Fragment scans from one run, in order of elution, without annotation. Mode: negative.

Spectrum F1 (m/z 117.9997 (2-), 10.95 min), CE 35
```
mz: 53.4115 rel_int: 22
mz: 62.8013 rel_int: 22
mz: 64.0180 rel_int: 71
mz: 65.0133 rel_int: 50
mz: 66.7227 rel_int: 25
mz: 72.0078 rel_int: 55
mz: 73.0281 rel_int: 25
mz: 74.0235 rel_int: 100
mz: 74.0316 rel_int: 77
mz: 77.0133 rel_int: 48
mz: 79.3310 rel_int: 25
mz: 79.3580 rel_int: 24
mz: 87.1465 rel_int: 23
mz: 91.0290 rel_int: 64
mz: 118.0033 rel_int: 57
mz: 159.6092 rel_int: 23
mz: 172.9862 rel_int: 22
mz: 221.3181 rel_int: 44
```

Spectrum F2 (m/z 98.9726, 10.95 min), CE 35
```
mz: 50.7071 rel_int: 90
mz: 53.0204 rel_int: 85
mz: 78.9235 rel_int: 100
```

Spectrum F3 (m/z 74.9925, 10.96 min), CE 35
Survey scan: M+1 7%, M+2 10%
```
mz: 59.9661 rel_int: 1
mz: 74.9925 rel_int: 100
```

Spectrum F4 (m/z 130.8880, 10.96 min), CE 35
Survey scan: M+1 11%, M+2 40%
```
mz: 130.8881 rel_int: 100
```

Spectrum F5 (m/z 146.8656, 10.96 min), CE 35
```
mz: 106.0397 rel_int: 1
mz: 142.8665 rel_int: 1
mz: 146.8657 rel_int: 100
```

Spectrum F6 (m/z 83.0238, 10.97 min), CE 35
```
mz: 66.9336 rel_int: 1
mz: 79.1873 rel_int: 1
mz: 83.0238 rel_int: 100
```

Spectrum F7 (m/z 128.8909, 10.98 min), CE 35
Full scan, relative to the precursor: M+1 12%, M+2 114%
```
mz: 128.8910 rel_int: 100
```

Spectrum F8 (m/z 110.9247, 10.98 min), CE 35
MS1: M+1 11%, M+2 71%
```
mz: 72.9574 rel_int: 1
mz: 110.9248 rel_int: 100
```

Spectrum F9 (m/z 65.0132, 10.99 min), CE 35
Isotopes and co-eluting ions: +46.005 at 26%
```
mz: 63.9039 rel_int: 1
mz: 64.0055 rel_int: 2
mz: 65.0133 rel_int: 100
```

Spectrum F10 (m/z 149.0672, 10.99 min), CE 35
```
mz: 50.0655 rel_int: 18
mz: 53.9947 rel_int: 17
mz: 56.9734 rel_int: 17
mz: 59.0126 rel_int: 100
mz: 73.0216 rel_int: 15
mz: 74.9925 rel_int: 53
mz: 79.9112 rel_int: 19
mz: 83.0125 rel_int: 18
mz: 101.0230 rel_int: 32
mz: 106.0401 rel_int: 16
mz: 142.8708 rel_int: 16
mz: 149.0672 rel_int: 47
```

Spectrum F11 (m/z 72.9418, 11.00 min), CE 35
```
mz: 57.4308 rel_int: 6
mz: 63.9546 rel_int: 7
mz: 68.5022 rel_int: 6
mz: 69.4956 rel_int: 6
mz: 71.3085 rel_int: 6
mz: 72.9419 rel_int: 100
```

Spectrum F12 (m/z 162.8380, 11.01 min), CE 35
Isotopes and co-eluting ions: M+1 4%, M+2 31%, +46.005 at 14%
```
mz: 82.0397 rel_int: 1
mz: 121.0508 rel_int: 2
mz: 136.0504 rel_int: 1
mz: 162.8382 rel_int: 100
```

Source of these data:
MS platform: Q Exactive
Run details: method: HILIC negative mode DDA; run type: pooled QC; material: Marine particulate matter; chromatography: HILIC; SeQuant ZIC- pHILIC (150 x 2.1mm,5um)
Study: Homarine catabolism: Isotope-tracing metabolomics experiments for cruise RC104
